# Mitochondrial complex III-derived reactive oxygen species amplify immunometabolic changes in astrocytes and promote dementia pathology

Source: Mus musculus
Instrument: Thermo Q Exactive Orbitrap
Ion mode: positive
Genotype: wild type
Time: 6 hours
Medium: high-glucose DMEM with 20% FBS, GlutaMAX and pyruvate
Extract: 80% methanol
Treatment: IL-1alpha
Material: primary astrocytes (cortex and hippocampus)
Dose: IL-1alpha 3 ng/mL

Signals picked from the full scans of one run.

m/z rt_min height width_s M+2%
203.040 9.67 2.3e5 14 -
293.071 9.67 2.0e5 9 -
323.082 9.67 1.6e5 11 -
244.079 9.67 1.4e5 9 -
250.050 9.67 1.2e5 7 -
265.065 9.67 9.4e4 15 -
406.131 9.67 8.9e4 29 -
223.553 9.67 7.5e4 6 -
304.056 9.67 6.5e4 7 -
386.078 9.67 6.3e4 13 -
273.107 9.67 6.2e4 14 -
216.066 9.67 5.6e4 7 -
342.059 9.67 5.0e4 7 -
147.022 9.67 4.9e4 12 -
142.086 9.67 4.7e4 49 -
109.076 9.67 3.9e4 67 -
394.088 9.67 3.8e4 6 -
467.072 9.67 3.2e4 9 -
383.103 9.69 2.2e5 12 -
276.191 9.69 1.7e5 10 -
350.101 9.69 1.2e5 10 -
280.043 9.69 6.9e4 13 -
286.139 9.69 5.9e4 10 -
335.094 9.69 5.5e4 9 -
242.558 9.69 5.5e4 6 -
158.165 9.69 4.7e4 47 -
140.068 9.69 4.4e4 11 -
201.560 9.69 4.2e4 6 -
125.107 9.69 4.1e4 45 -
94.546 9.69 4.1e4 54 -
186.034 9.69 3.1e4 38 -
205.037 9.69 2.9e4 7 -
203.139 9.71 1.7e5 18 -
468.140 9.71 1.2e5 7 -
443.124 9.71 1.1e5 14 -
343.075 9.71 1.0e5 10 -
219.134 9.71 6.8e4 9 -
422.090 9.71 6.3e4 9 -
332.590 9.71 5.7e4 6 -
202.051 9.71 5.7e4 6 -
332.145 9.71 5.1e4 9 -
84.057 9.71 4.7e4 10 -
231.145 9.71 4.3e4 16 -
170.062 9.71 3.4e4 7 -
166.054 9.73 3.7e5 41 -
241.559 9.73 2.2e5 10 -
491.179 9.73 2.1e5 7 -
331.591 9.73 2.0e5 7 -
378.056 9.73 1.7e5 8 -
222.565 9.73 1.6e5 10 -
262.072 9.73 1.5e5 14 -
329.067 9.73 1.3e5 8 -
290.547 9.73 1.2e5 6 -
213.098 9.73 1.0e5 11 -
460.142 9.73 1.0e5 17 -
521.165 9.73 8.8e4 12 -
363.084 9.73 6.4e4 9 -
301.093 9.73 6.3e4 6 -
194.084 9.73 5.9e4 20 -
351.085 9.73 5.3e4 8 -
205.118 9.73 4.8e4 7 -
181.570 9.75 2.2e5 11 -
280.580 9.75 1.6e5 13 -
207.081 9.75 1.3e5 18 -
426.624 9.75 1.3e5 14 -
251.088 9.75 1.2e5 8 -
558.119 9.75 9.9e4 10 -
231.573 9.75 9.9e4 10 -
440.135 9.75 9.2e4 7 -
600.177 9.75 8.9e4 11 -
410.131 9.75 7.4e4 12 -
283.110 9.75 6.7e4 10 -
185.092 9.75 6.0e4 45 -
161.056 9.75 5.5e4 7 -
98.983 9.75 5.2e4 5 -
361.086 9.75 4.9e4 16 -
148.060 9.77 1.8e5 6 -
370.111 9.77 1.2e5 5 -
568.684 9.77 1.2e5 13 -
635.158 9.77 1.1e5 8 -
318.083 9.77 8.0e4 6 -
341.102 9.79 3.7e5 16 -
597.202 9.79 2.2e5 11 -
586.173 9.79 1.8e5 14 -
281.078 9.79 1.7e5 18 -
399.648 9.79 1.3e5 11 -
587.171 9.79 1.1e5 12 -
71.072 9.79 8.3e4 6 -
258.144 9.79 7.5e4 14 -
446.634 9.79 4.1e4 11 -
342.097 9.81 2.1e5 16 -
578.184 9.81 7.4e4 5 -
538.683 9.81 7.3e4 11 -
366.114 9.81 3.8e4 8 -
166.048 9.81 3.7e4 11 -
361.209 9.83 2.5e5 8 -
854.304 9.83 2.1e5 7 -
620.221 9.83 1.9e5 11 -
358.456 9.83 1.8e5 12 -
446.158 9.83 1.7e5 10 -
72.747 9.83 1.2e5 8 -
631.741 9.83 1.2e5 6 -
100.563 9.83 1.2e5 7 -
206.073 9.83 1.1e5 15 -
469.197 9.83 1.0e5 4 -
149.071 9.83 9.7e4 59 -
140.010 9.83 9.4e4 15 -
71.072 9.83 9.0e4 6 -
72.803 9.83 5.5e4 8 -
181.163 9.83 4.2e4 8 -
409.131 9.85 3.3e5 11 -
911.851 9.85 3.0e5 7 -
284.106 9.85 3.0e5 12 -
72.748 9.85 2.9e5 7 -
666.246 9.85 2.9e5 8 -
146.165 9.85 2.8e5 25 -
537.696 9.85 2.5e5 9 -
772.313 9.85 2.5e5 6 -
298.063 9.85 2.4e5 24 -
280.107 9.85 2.3e5 19 -
794.797 9.85 2.2e5 5 -
697.235 9.85 1.7e5 7 -
457.623 9.85 1.6e5 13 -
72.804 9.85 1.6e5 6 -
530.190 9.85 1.6e5 13 -
714.725 9.85 1.3e5 13 -
658.740 9.85 1.2e5 6 -
830.259 9.85 1.1e5 12 -
88.076 9.85 1.1e5 7 -
720.281 9.85 1.1e5 7 -
857.277 9.85 1.1e5 12 -
131.547 9.85 5.5e4 7 -
684.230 9.85 5.1e4 8 -
603.219 9.85 5.0e4 7 -
176.139 9.87 2.2e5 11 -
537.681 9.87 1.8e5 12 -
86.096 9.87 1.7e5 5 -
925.347 9.87 1.7e5 6 -
586.674 9.87 1.6e5 9 -
486.220 9.87 1.0e5 19 -
163.129 9.87 5.7e4 15 -
591.731 9.89 2.7e5 6 -
84.057 9.89 1.2e5 6 -
573.158 9.89 8.6e4 17 -
520.248 9.91 1.8e5 11 -
86.060 9.91 1.4e5 9 -
474.671 9.91 1.2e5 9 -
72.055 9.91 1.1e5 6 -
244.066 9.91 6.1e4 7 -
594.250 9.91 3.9e4 6 -
255.093 9.93 1.7e5 7 -
199.001 9.93 1.6e5 9 -
503.189 9.93 1.5e5 13 -
913.342 9.93 1.5e5 7 -
300.592 9.93 1.5e5 18 -
323.081 9.93 9.4e4 7 -
394.130 9.93 9.3e4 5 -
280.587 9.93 6.5e4 7 -
231.076 9.95 1.5e5 5 -
115.050 9.95 1.3e5 11 -
202.180 9.97 3.4e5 19 -
474.170 9.97 3.4e5 11 -
468.165 9.97 3.2e5 7 -
345.620 9.97 1.8e5 6 -
264.143 9.97 1.8e5 11 -
787.307 9.97 1.6e5 5 -
657.241 9.97 1.1e5 5 -
191.102 9.97 8.4e4 18 -
185.067 9.97 3.4e4 5 -
486.171 9.99 2.6e5 7 -
339.607 9.99 2.4e5 8 -
168.076 9.99 2.2e5 19 -
280.075 9.99 2.1e5 9 -
177.074 9.99 1.7e5 8 -
530.206 9.99 1.6e5 7 -
72.055 9.99 1.5e5 9 -
98.071 9.99 1.4e5 12 -
579.199 9.99 1.4e5 9 -
350.599 9.99 1.0e5 7 -
70.021 9.99 9.5e4 9 -
201.071 9.99 8.4e4 9 -
290.104 9.99 4.0e4 11 -
566.217 10.01 3.5e5 8 -
692.250 10.01 2.2e5 7 -
280.107 10.01 2.0e5 11 -
343.164 10.01 1.9e5 13 -
124.999 10.01 1.6e5 8 -
411.147 10.01 1.5e5 11 -
469.664 10.01 1.5e5 6 -
87.079 10.01 1.5e5 17 -
540.177 10.01 1.3e5 8 -
164.029 10.01 1.1e5 5 -
440.185 10.01 6.5e4 5 -
127.086 10.01 6.1e4 12 -
330.122 10.03 2.1e5 6 -
271.584 10.03 2.1e5 8 -
598.214 10.03 1.7e5 9 -
659.247 10.03 1.5e5 9 -
357.613 10.03 1.3e5 9 -
518.195 10.03 1.3e5 7 -
